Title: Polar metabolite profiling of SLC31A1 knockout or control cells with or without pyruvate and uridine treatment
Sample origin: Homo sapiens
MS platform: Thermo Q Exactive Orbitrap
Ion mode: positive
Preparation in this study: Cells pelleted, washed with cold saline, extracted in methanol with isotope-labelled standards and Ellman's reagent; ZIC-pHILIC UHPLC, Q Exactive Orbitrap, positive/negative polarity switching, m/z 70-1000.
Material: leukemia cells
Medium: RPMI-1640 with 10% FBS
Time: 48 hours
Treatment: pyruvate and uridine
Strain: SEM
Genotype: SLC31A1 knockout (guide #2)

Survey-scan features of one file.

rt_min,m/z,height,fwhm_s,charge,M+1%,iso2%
8.94,146.092,7.7e5,13,-,-,-
8.96,84.044,1.0e7,7,1,4,-
8.99,130.050,2.1e8,13,1,0,1
8.99,147.076,1.9e8,12,1,0,1
8.99,131.053,1.2e7,13,1,2,8
8.99,171.076,1.1e7,13,1,8,-
8.99,148.080,1.1e7,12,1,1,1
8.99,101.071,2.8e6,12,-,-,-
8.99,148.073,1.4e6,10,-,-,-
8.99,342.102,7.3e5,19,-,-,-
9.01,664.114,6.3e6,13,1,25,-
9.01,433.093,5.0e5,38,-,-,-
9.04,130.010,6.9e5,15,-,-,-
9.06,347.071,6.1e6,24,-,-,-
9.06,123.055,4.7e5,41,-,-,-
9.09,133.061,4.5e7,10,1,6,1
9.09,393.102,3.7e6,21,1,17,4
9.09,263.087,2.9e6,12,1,11,-
9.09,87.055,2.8e6,10,1,5,-
9.09,116.034,1.3e6,12,-,-,-
9.09,493.110,7.5e5,12,1,21,-
9.09,525.156,5.7e5,12,1,21,-
9.09,415.083,5.5e5,21,1,21,-
9.11,88.039,4.7e5,12,-,-,-
9.14,257.077,2.6e6,35,1,13,-
9.14,239.066,6.0e5,21,-,-,-
9.16,90.055,3.2e6,10,1,4,-
9.16,191.066,1.6e6,16,1,8,-
9.16,248.124,1.1e6,19,1,9,-
9.16,329.061,8.0e5,52,-,-,-
9.16,188.055,5.4e5,18,-,-,-
9.16,303.081,4.9e5,16,-,-,-
9.18,268.102,6.6e5,44,1,13,-
9.18,229.082,5.1e5,13,-,-,-
9.21,294.082,2.6e6,10,1,12,-
9.23,104.071,6.8e6,13,1,5,-
9.23,106.050,1.4e6,4,-,-,-
9.23,364.123,4.7e5,31,-,-,-
9.23,361.182,4.6e5,16,1,19,-
9.26,302.097,2.3e6,18,1,13,-
9.26,86.060,1.2e6,12,-,-,-
9.26,87.044,1.1e6,12,-,-,-
9.31,149.064,6.7e6,6,-,-,-
9.31,171.076,5.4e6,7,-,-,-
9.31,106.050,2.6e6,6,-,-,-
9.31,118.086,1.1e6,21,1,7,-
9.33,355.067,6.7e5,15,-,-,-
9.33,252.108,5.2e5,12,-,-,-
9.36,162.076,9.2e5,30,-,-,-
9.36,136.064,8.6e5,12,-,-,-
9.36,558.163,5.1e5,12,1,25,-
9.38,148.060,1.5e8,12,-,-,-
9.38,102.055,7.0e6,12,1,4,-
9.38,131.053,4.9e6,12,1,2,-
9.38,154.074,3.4e6,12,-,-,-
9.38,106.050,3.2e6,9,1,3,-
9.38,150.064,1.7e6,12,1,6,-
9.38,76.039,7.5e5,16,-,-,-
9.38,149.058,7.5e5,12,-,-,-
9.38,131.034,6.6e5,13,-,-,-
9.38,130.046,5.1e5,7,1,16,-
9.41,131.118,1.9e6,9,-,-,-
9.41,584.144,1.8e6,10,1,22,-
9.41,459.071,6.9e5,42,1,19,-
9.41,130.056,5.5e5,10,-,-,-
9.43,216.063,1.7e6,12,-,-,-
9.46,419.081,1.8e6,16,1,15,-
9.46,74.096,1.3e6,67,-,-,-
9.48,184.064,3.1e6,10,-,-,-
9.48,454.118,7.4e5,19,1,24,-
9.48,98.984,6.5e5,6,-,-,-
9.48,184.059,6.1e5,12,-,-,-
9.51,262.050,6.0e6,22,1,6,-
9.51,131.118,1.9e6,7,-,-,-
9.51,156.042,9.4e5,13,-,-,-
9.51,184.061,8.8e5,13,-,-,-
9.51,437.091,7.7e5,31,1,21,-
9.53,367.138,2.3e7,10,1,11,2
9.53,185.071,1.5e6,16,-,-,-
9.53,339.107,1.4e6,12,1,9,-
9.56,184.073,4.8e8,16,1,5,1
9.56,125.000,3.4e6,10,-,-,-
9.56,206.055,2.1e6,15,1,7,-
9.56,134.045,1.1e6,13,-,-,-
9.56,98.984,9.7e5,13,-,-,-
9.56,86.096,5.8e5,18,-,-,-
9.56,242.126,5.6e5,15,-,-,-
9.56,710.112,5.2e5,16,1,23,-
9.56,114.091,4.8e5,33,-,-,-
9.58,176.103,1.1e6,15,-,-,-
9.58,398.080,8.1e5,9,1,17,-
9.58,691.132,4.8e5,12,1,25,-
9.60,688.129,4.0e6,13,1,31,12
9.60,399.143,3.3e6,19,1,16,4
9.60,131.118,1.6e6,13,1,12,-
9.60,159.076,8.9e5,18,-,-,-
9.63,505.069,3.9e7,13,1,20,8
9.63,508.072,3.7e6,13,1,17,8
9.63,477.080,2.4e6,22,1,17,-
9.63,184.141,1.0e6,6,-,-,-
9.63,527.051,8.2e5,13,1,20,-
9.68,104.071,6.0e5,18,-,-,-
9.70,321.092,2.3e6,19,1,14,-
9.73,173.021,6.1e5,12,-,-,-
9.73,136.061,5.7e5,7,-,-,-
9.75,320.060,9.5e5,22,1,10,-
9.75,83.060,8.4e5,12,-,-,-
9.75,232.081,5.0e5,40,-,-,-
9.78,250.092,4.6e6,13,1,11,-
9.78,611.097,7.1e5,15,1,24,-
9.78,294.082,5.8e5,72,1,15,-
9.80,303.081,4.8e5,21,-,-,-
9.83,428.035,2.9e7,15,1,11,2
9.83,855.058,1.2e6,12,1,28,6
9.85,230.066,7.3e6,16,1,10,-
9.85,104.107,1.4e6,27,-,-,-
9.85,491.032,6.3e5,16,1,29,17
9.88,320.108,1.7e6,15,1,12,4
9.88,325.042,8.9e5,13,1,13,-
9.90,166.071,5.9e7,19,1,6,1
9.90,136.062,2.0e6,30,1,5,-
9.90,120.066,1.0e6,36,-,-,-
9.90,450.018,8.0e5,31,1,16,-
9.90,245.113,5.7e5,15,1,11,-
9.93,608.088,5.7e6,13,1,21,5
9.93,204.086,1.8e6,15,1,9,-
9.93,138.055,1.0e6,9,-,-,-
9.93,625.111,8.5e5,13,1,20,-
9.93,184.066,8.0e5,12,-,-,-
9.93,210.061,5.2e5,30,-,-,-
9.95,630.066,4.7e5,15,1,20,-
9.98,293.098,4.4e6,19,1,11,2
10.05,275.087,3.0e6,21,1,11,2
10.05,360.113,1.0e6,27,-,-,-
10.10,337.087,2.3e6,15,1,13,3
10.10,231.097,8.5e5,18,1,14,-
10.10,291.082,8.0e5,12,1,11,-
10.13,248.076,1.4e6,12,1,9,-
10.18,277.139,9.6e5,11,1,11,-
10.18,365.067,6.8e5,24,1,9,-
10.35,324.058,6.0e5,12,1,10,-
10.38,263.124,5.0e5,14,1,9,-
10.45,273.072,4.7e5,14,1,11,-
10.50,364.098,7.5e5,30,1,11,-
10.56,342.102,1.0e6,18,1,12,5
10.58,340.086,1.7e6,15,1,11,3
10.58,393.102,1.0e6,20,1,14,-
10.58,249.060,5.0e5,14,-,-,-
10.66,226.056,8.5e5,17,-,-,-
10.66,231.011,6.8e5,14,1,7,-
10.73,365.081,9.0e6,24,1,14,3
10.73,210.061,2.8e6,14,1,6,-
10.76,584.087,2.0e6,14,1,18,6
10.76,382.077,7.5e5,24,1,12,-
10.78,508.002,1.7e6,17,1,12,4
10.81,405.008,6.9e6,15,1,10,3
10.83,422.035,6.3e6,15,1,10,3
10.83,426.990,7.5e5,18,1,10,-
10.93,291.130,1.0e6,14,1,12,-
10.93,364.064,9.4e5,14,-,-,-
10.98,470.113,5.8e5,18,1,20,-
11.06,360.113,1.5e6,14,1,11,-
11.06,307.065,7.1e5,14,1,11,-
11.06,365.068,7.1e5,17,-,-,-
11.09,305.097,1.3e6,12,1,12,-
11.14,277.103,6.3e5,12,1,12,-
11.19,404.024,3.5e6,15,1,9,3
11.37,347.071,2.1e6,17,1,12,5
11.37,364.098,2.1e6,14,1,12,4
11.42,184.108,2.2e6,102,-,-,-
11.42,164.067,1.0e6,18,1,4,15
11.42,123.040,7.1e5,17,1,5,15
11.42,195.025,6.0e5,12,1,11,12
11.47,307.077,7.5e5,12,1,10,-
11.47,366.065,6.7e5,17,1,15,-
11.55,322.076,1.2e6,14,1,12,-
11.57,319.076,6.3e5,14,1,13,-
11.60,164.103,1.1e6,8,1,7,-
11.67,201.040,7.5e5,15,1,9,-
11.70,164.103,1.4e6,6,1,6,-
11.75,484.975,9.4e5,17,1,10,4
11.75,502.002,8.1e5,17,1,10,-
11.78,444.030,3.5e6,17,1,11,3
11.78,364.098,2.1e6,14,1,12,-
11.83,307.076,5.8e5,14,1,11,-
11.98,361.039,1.0e6,18,1,14,-
11.98,378.065,5.7e5,18,1,14,-
12.08,483.991,5.5e5,18,1,10,-
12.11,400.088,6.3e5,15,1,13,-
12.16,480.098,5.7e5,17,1,22,-
12.18,306.093,8.0e5,12,1,11,-
12.21,402.086,5.9e5,14,-,-,-
12.44,164.103,7.9e5,37,-,-,-
12.47,133.097,8.1e5,17,1,7,-
12.64,101.071,2.4e6,14,-,-,-
12.72,366.065,9.2e5,17,1,12,-
12.72,371.021,5.1e5,17,1,14,-
12.75,100.087,8.6e5,59,1,4,-
12.82,101.071,3.0e6,17,1,5,-
13.34,322.076,8.0e6,12,1,12,2
13.34,344.057,5.2e6,14,1,12,2
13.34,367.133,1.1e6,12,1,15,3
13.34,360.032,7.7e5,14,-,-,-
13.34,665.126,7.2e5,9,1,25,7
13.34,304.066,7.0e5,12,1,14,-
13.37,101.071,2.5e6,9,-,-,-
13.44,155.127,8.3e5,6,-,-,-
13.55,147.113,6.9e5,9,1,6,-
13.57,130.086,9.4e5,22,1,6,-
13.60,155.127,2.1e6,19,-,-,-
13.60,137.104,9.7e5,22,-,-,-
14.06,176.116,7.3e5,26,-,-,-
14.09,197.101,5.8e5,23,1,7,-
14.11,175.119,5.2e7,21,1,7,-
14.11,158.092,6.6e5,23,-,-,-
14.11,184.124,5.6e5,25,-,-,-
14.11,130.097,4.8e5,23,-,-,-
14.14,185.127,1.2e7,25,-,-,-
14.14,171.149,7.0e5,80,-,-,-
14.16,74.096,1.1e6,9,-,-,-
14.21,74.096,1.5e6,286,-,-,-
14.34,101.071,1.1e6,14,-,-,-
14.63,171.149,7.2e5,31,-,-,-
14.99,171.149,6.8e5,25,-,-,-
15.25,74.096,1.1e6,20,-,-,-
15.33,171.149,6.7e5,30,-,-,-
15.35,74.096,1.1e6,11,-,-,-
15.77,171.149,6.4e5,12,-,-,-
15.87,74.096,1.1e6,50,-,-,-
16.31,176.103,1.1e6,33,1,7,1
16.49,171.149,6.4e5,9,-,-,-
16.60,128.954,4.6e5,81,-,-,-
16.67,171.149,6.5e5,9,-,-,-
16.70,74.096,1.2e6,78,-,-,-
16.73,165.087,5.2e5,19,-,-,-
16.80,171.149,6.5e5,9,-,-,-
16.83,164.103,1.9e6,54,-,-,-
16.88,128.954,6.8e5,17,-,-,-
17.24,165.087,6.5e6,17,1,6,1
17.24,128.954,1.0e6,22,-,-,-
17.61,128.953,6.4e7,5,-,-,-
17.61,168.946,7.0e6,6,-,-,-
17.70,130.958,1.7e6,7,-,-,-
17.78,128.958,2.6e6,31,-,-,-
17.78,128.957,2.1e6,32,-,-,-
17.78,316.919,5.3e5,28,-,-,-
17.78,571.848,4.6e5,25,-,-,-
17.78,234.927,4.6e5,18,-,-,-
17.80,354.894,1.3e6,26,-,-,-
17.80,104.008,5.1e5,26,-,-,-
17.83,380.873,3.3e7,26,1,4,2
17.83,552.811,9.6e6,23,1,6,3
17.83,314.902,4.1e6,26,-,-,-
17.83,636.789,3.7e6,23,1,8,-
17.83,592.801,3.4e6,23,-,-,-
17.83,698.787,3.2e6,23,1,9,6
17.83,906.771,2.3e6,22,1,15,-
17.83,764.730,1.5e6,20,-,-,-
17.83,928.755,1.3e6,22,1,18,-
17.83,826.734,1.2e6,18,1,14,-
17.83,707.806,7.9e5,18,-,-,-
17.83,853.785,7.9e5,19,1,22,-
17.83,954.677,7.6e5,13,-,-,-
17.83,948.758,6.8e5,20,-,-,-
17.83,802.777,6.4e5,16,-,-,-
17.83,950.731,6.1e5,22,-,-,-
17.83,718.797,5.8e5,22,-,-,-
17.83,866.752,5.7e5,12,-,-,-
17.83,605.790,5.3e5,20,-,-,-
17.83,687.795,4.7e5,10,-,-,-
17.83,634.815,4.6e5,18,-,-,-
17.85,128.953,3.2e8,31,1,1,1
17.85,234.918,1.1e8,29,1,2,1
17.85,274.910,9.1e7,28,1,3,2
17.85,340.880,5.3e7,26,1,3,2
17.85,486.838,1.2e7,23,1,5,4
17.85,486.864,6.8e6,23,1,6,4
17.85,570.844,5.6e6,23,-,-,-
17.85,654.826,5.1e6,23,1,10,4
17.85,508.846,4.9e6,25,1,7,-
17.85,380.898,4.4e6,26,1,6,4
17.85,822.789,2.6e6,22,-,-,-
17.85,884.788,2.5e6,22,-,-,-
17.85,782.768,1.8e6,20,1,13,8
17.85,358.891,1.8e6,26,-,-,-
17.85,696.814,1.0e6,16,-,-,-
17.85,864.777,1.0e6,18,-,-,-
17.85,698.760,1.0e6,20,1,15,-
17.85,769.804,9.3e5,22,1,22,-
17.85,811.798,8.5e5,19,-,-,-
17.85,749.793,8.1e5,18,-,-,-
17.85,685.823,8.0e5,18,-,-,-
17.85,742.753,7.8e5,22,-,-,-
17.85,758.812,7.7e5,15,-,-,-
17.85,169.980,7.0e5,31,-,-,-
17.85,791.787,6.7e5,16,-,-,-
17.85,979.760,5.7e5,20,-,-,-
17.85,623.825,5.7e5,19,-,-,-
17.85,612.833,5.4e5,19,-,-,-
17.85,946.785,5.1e5,22,-,-,-
17.85,959.750,5.0e5,19,-,-,-
17.85,643.834,4.9e5,19,-,-,-
17.85,250.949,4.7e5,22,-,-,-
17.88,168.946,3.9e7,31,1,1,-
17.88,446.845,2.1e7,25,1,5,3
17.88,318.899,1.5e7,28,1,4,2
17.88,402.881,1.1e7,26,1,5,3
17.88,424.863,9.7e6,26,1,6,-
17.88,296.917,8.4e6,29,-,-,-
17.88,464.881,5.8e6,26,1,7,-
17.88,526.883,4.8e6,26,1,9,-
17.88,632.843,4.7e6,23,1,10,-
17.88,548.866,4.5e6,23,-,-,-
17.88,716.824,4.2e6,22,1,13,-
17.88,592.827,4.2e6,23,1,9,6
17.88,676.804,3.9e6,22,1,10,6
17.88,614.806,3.8e6,23,1,9,-
17.88,658.771,3.3e6,22,1,9,-
17.88,800.806,3.3e6,19,1,11,5
17.88,738.808,2.9e6,23,1,15,6
17.88,968.769,2.2e6,19,1,12,-
17.88,610.860,1.9e6,23,-,-,-
17.88,694.841,1.8e6,22,1,11,7
17.88,760.785,1.5e6,23,1,16,-
17.88,358.917,1.3e6,26,-,-,-
17.88,778.823,1.2e6,20,-,-,-
17.88,844.767,1.0e6,20,-,-,-
17.88,937.773,9.3e5,9,-,-,-
17.88,842.794,7.3e5,19,-,-,-
17.88,926.781,6.0e5,18,-,-,-
17.88,209.972,5.3e5,28,-,-,-
17.88,862.804,4.9e5,18,-,-,-
17.88,674.831,4.7e5,22,-,-,-
17.88,442.900,4.7e5,26,-,-,-
17.90,208.938,7.6e6,31,1,2,-
17.90,530.829,4.4e6,23,1,9,4
17.90,252.928,4.4e6,31,-,-,-
17.90,212.936,2.9e6,31,-,-,-
17.90,720.770,2.0e6,22,1,9,-
17.90,420.866,1.6e6,25,-,-,-
17.90,990.753,1.4e6,20,1,17,-
17.90,804.753,1.4e6,23,1,11,-
17.90,780.795,9.0e5,19,-,-,-
17.90,727.816,7.4e5,22,-,-,-
17.90,128.961,6.7e5,28,-,-,-
17.90,234.908,6.2e5,28,-,-,-
17.90,833.781,5.6e5,19,-,-,-
17.90,932.699,4.7e5,22,-,-,-
17.92,128.960,1.0e6,29,-,-,-
17.92,105.042,6.0e5,26,-,-,-
17.92,917.762,4.7e5,18,-,-,-
17.95,128.949,2.1e6,22,-,-,-
17.97,128.993,1.0e6,16,-,-,-
17.97,895.780,7.7e5,19,-,-,-
17.97,146.165,7.5e5,176,-,-,-
17.97,875.768,7.1e5,18,-,-,-
17.97,665.818,6.6e5,20,-,-,-
17.97,82.026,5.4e5,26,-,-,-
18.07,128.994,5.1e5,7,-,-,-
18.14,78.956,8.0e5,6,-,-,-
18.19,502.812,7.9e5,13,-,-,-
18.19,568.781,7.6e5,12,-,-,-
18.22,396.846,2.5e6,13,-,-,-
18.22,462.819,1.6e6,13,1,5,9
18.22,418.855,9.4e5,15,-,-,-
18.22,440.837,6.6e5,13,-,-,-
18.22,480.856,5.9e5,15,-,-,-
18.22,542.857,5.1e5,15,-,-,-
18.24,356.855,4.2e6,15,1,5,6
18.24,502.838,5.3e5,13,1,7,11
18.27,250.891,1.2e7,16,1,2,7
18.27,290.884,8.2e6,15,1,3,8
18.27,334.873,1.5e6,15,1,4,7
18.27,224.912,9.2e5,18,-,-,-
18.29,184.920,5.3e6,21,-,-,-
18.29,412.821,1.3e6,15,1,4,12
18.29,312.891,8.6e5,16,-,-,-
18.29,478.793,8.0e5,15,-,-,-
18.29,268.902,7.0e5,16,-,-,-
18.32,144.927,4.4e7,24,1,1,6
18.32,228.909,4.8e5,19,-,-,-
18.34,78.956,3.7e6,23,-,-,-
18.34,306.857,3.7e6,21,1,2,13
18.34,372.828,2.0e6,17,1,4,13
18.34,350.847,7.0e5,21,-,-,-
18.37,266.865,5.6e6,21,1,2,14
18.37,428.794,6.3e5,23,-,-,-
18.39,176.875,3.9e6,8,-,-,-
18.39,200.894,2.6e6,23,1,1,16
18.42,160.901,2.2e7,23,-,-,-
18.42,162.899,3.3e6,23,-,-,-
18.42,282.839,2.3e6,20,1,2,22
18.42,322.831,1.5e6,21,1,3,20
18.42,388.802,7.9e5,21,1,6,23
18.44,94.930,2.3e6,21,-,-,-
18.44,178.873,8.8e5,20,-,-,-
18.44,216.868,6.4e5,18,-,-,-
18.44,298.813,5.0e5,18,-,-,-
18.57,171.149,7.5e5,145,-,-,-
18.75,74.096,9.2e5,99,-,-,-
19.40,160.901,1.1e6,36,-,-,-
19.48,171.149,6.6e5,36,-,-,-
19.92,212.095,4.9e5,107,1,8,-
19.95,171.149,6.4e5,6,-,-,-
